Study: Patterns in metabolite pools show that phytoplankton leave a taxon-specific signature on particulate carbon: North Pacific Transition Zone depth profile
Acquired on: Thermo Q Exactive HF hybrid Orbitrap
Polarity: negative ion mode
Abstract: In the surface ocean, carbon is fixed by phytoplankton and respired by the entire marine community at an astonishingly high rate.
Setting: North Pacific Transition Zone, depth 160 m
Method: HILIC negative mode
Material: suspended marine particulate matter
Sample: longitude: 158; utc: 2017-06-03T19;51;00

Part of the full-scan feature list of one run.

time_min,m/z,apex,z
11.52,82.040,8.6e4,-
11.52,237.125,7.8e4,-
11.52,168.925,7.4e4,-
11.52,143.071,6.0e4,-
11.52,212.936,6.0e4,-
11.53,134.985,8.8e4,-
11.53,96.986,8.1e4,-
11.55,160.896,9.4e4,-
11.55,167.057,8.1e4,-
11.55,213.073,6.2e4,-
11.55,274.945,6.2e4,-
11.56,116.906,1.5e5,-
11.56,161.979,8.1e4,-
11.56,137.940,7.5e4,-
11.56,168.050,5.6e4,-
11.58,60.983,4.3e5,-
11.58,129.055,1.2e5,-
11.58,145.061,1.1e5,-
11.58,126.903,8.2e4,-
11.59,171.138,1.2e5,-
11.59,119.037,5.8e4,-
11.61,148.051,2.1e5,-
11.61,171.067,1.4e5,-
11.61,134.035,1.4e5,-
11.61,196.065,8.3e4,-
11.61,136.891,7.9e4,-
11.61,130.983,6.9e4,-
11.62,350.868,1.2e5,-
11.64,375.119,2.4e5,-
11.64,61.027,2.3e5,-
11.64,388.124,1.9e5,-
11.64,158.008,7.5e4,-
11.65,391.124,3.4e5,-
11.65,352.147,2.0e5,-
11.65,411.096,1.3e5,-
11.65,121.051,1.3e5,-
11.65,74.961,1.0e5,-
11.65,157.000,8.4e4,-
11.65,110.934,8.1e4,-
11.67,163.062,1.5e5,-
11.67,120.056,1.3e5,-
11.67,257.940,1.3e5,-
11.67,129.091,1.1e5,-
11.68,132.056,4.1e5,-
11.68,131.035,1.4e5,-
11.68,118.040,1.4e5,-
11.68,134.960,9.8e4,-
11.68,135.006,9.3e4,-
11.68,147.029,8.1e4,-
11.68,399.155,7.6e4,-
11.70,145.051,3.2e5,-
11.70,116.928,1.8e5,-
11.70,159.067,7.4e4,-
11.71,249.977,3.3e5,-
11.71,138.859,1.8e5,-
11.71,176.817,1.7e5,-
11.71,228.904,1.4e5,-
11.71,226.907,8.0e4,-
11.74,225.796,1.2e5,-
11.80,116.934,3.6e5,-
11.80,96.953,2.5e5,-
11.80,61.009,1.1e5,-
11.80,60.975,9.9e4,-
11.80,76.997,8.2e4,-
11.82,92.024,1.8e5,-
11.82,125.035,7.9e4,-
11.83,132.056,4.0e5,-
11.83,311.898,1.0e5,-
11.85,148.051,1.4e5,-
11.85,163.062,1.1e5,-
11.85,105.045,1.0e5,-
11.85,101.959,7.5e4,-
11.86,109.040,3.8e5,-
11.86,159.067,1.1e5,-
11.89,129.019,1.1e5,-
11.89,168.050,8.1e4,-
11.91,96.953,1.9e5,-
11.91,138.019,9.1e4,-
11.91,216.831,8.0e4,-
11.91,256.923,6.4e4,-
11.92,131.035,2.1e5,-
11.92,118.040,2.1e5,-
11.92,136.051,1.7e5,-
11.92,134.035,1.5e5,-
11.92,130.040,1.5e5,-
11.92,157.051,1.4e5,-
11.92,171.067,1.3e5,-
11.92,82.029,9.4e4,-
11.92,133.051,6.9e4,-
11.94,161.979,1.1e5,-
11.94,249.971,1.0e5,-
11.94,138.859,4.4e4,-
11.95,61.005,1.7e5,-
11.95,61.010,1.3e5,-
11.95,212.936,7.1e4,-
11.97,165.019,2.4e5,-
11.97,82.040,8.7e4,-
11.97,95.024,8.5e4,-
11.97,157.997,8.4e4,-
11.98,135.006,7.0e4,-
12.00,80.974,1.3e5,-
12.03,61.009,1.6e5,-
12.03,60.974,1.2e5,-
12.03,110.934,8.8e4,-
12.03,134.984,8.4e4,-
12.04,146.045,2.5e5,-
12.04,100.985,1.0e5,-
12.06,194.970,1.1e5,-
12.06,76.997,8.5e4,-
12.06,168.925,7.7e4,-
12.07,157.000,8.3e4,-
12.09,101.959,9.3e4,-
12.09,311.399,7.7e4,-
12.09,88.003,6.3e4,-
12.10,61.017,3.1e5,-
12.10,98.024,1.2e5,-
12.10,274.945,8.2e4,-
12.12,61.036,2.4e5,-
12.12,171.139,1.1e5,-
12.12,312.398,8.0e4,-
12.13,150.959,7.1e4,-
12.15,174.889,3.2e5,-
12.15,61.009,1.3e5,-
12.15,85.028,7.5e4,-
12.16,61.027,2.5e5,-
12.16,101.035,1.1e5,-
12.16,118.040,9.6e4,-
12.18,135.006,9.8e4,-
12.18,212.936,9.5e4,-
12.18,130.983,7.9e4,-
12.19,60.974,1.3e5,-
12.19,134.960,1.1e5,-
12.19,180.942,8.7e4,-
12.19,82.029,6.4e4,-
12.21,61.004,1.4e5,-
12.21,134.035,9.1e4,-
12.21,218.970,8.8e4,-
12.22,127.896,3.0e5,-
12.24,98.024,1.3e5,-
12.24,123.055,6.8e4,-
12.25,60.957,2.2e5,-
12.25,60.979,1.2e5,-
12.27,86.024,7.7e4,-
12.28,391.022,1.5e5,-
12.28,157.997,1.1e5,-
12.28,211.939,1.1e5,-
12.28,161.979,9.7e4,-
12.28,310.898,9.3e4,-
12.28,110.934,7.9e4,-
12.30,227.570,1.7e5,-
12.30,162.976,1.2e5,-
12.31,157.000,9.5e4,-
12.33,176.817,1.1e5,-
12.33,150.959,6.6e4,-
12.34,172.976,1.1e5,-
12.34,130.983,9.0e4,-
12.34,225.796,8.1e4,-
12.36,61.017,3.9e5,-
12.36,175.031,1.3e5,-
12.36,134.985,1.2e5,-
12.36,157.051,1.1e5,-
12.37,61.027,2.4e5,-
12.37,302.035,8.8e4,-
12.37,170.996,7.1e4,-
12.37,216.830,5.8e4,-
12.40,96.953,2.6e5,-
12.40,71.013,1.7e5,-
12.40,167.057,8.6e4,-
12.40,158.963,7.4e4,-
12.42,60.948,3.0e5,-
12.43,61.036,2.2e5,-
12.43,61.037,1.1e5,-
12.45,350.868,1.3e5,-
12.45,128.034,9.0e4,-
12.45,135.006,8.3e4,-
12.46,283.265,2.1e5,-
12.46,186.026,2.1e5,-
12.46,61.004,1.6e5,-
12.46,61.008,1.4e5,-
12.46,83.993,1.4e5,-
12.46,134.894,1.1e5,-
12.48,102.055,1.3e5,-
12.48,158.008,1.3e5,-
12.48,121.955,9.7e4,-
12.48,172.910,6.7e4,-
12.49,375.119,2.6e5,-
12.49,352.146,2.4e5,-
12.51,86.024,1.1e5,-
12.51,80.974,8.0e4,-
12.52,391.124,2.0e5,-
12.52,184.007,1.3e5,-
12.52,130.040,1.1e5,-
12.54,157.997,9.8e4,-
12.54,226.054,8.6e4,-
12.54,163.062,6.8e4,-
12.54,131.035,6.1e4,-
12.55,161.979,1.4e5,-
12.55,61.009,1.3e5,-
12.58,60.957,2.8e5,-
12.61,72.992,1.0e5,-
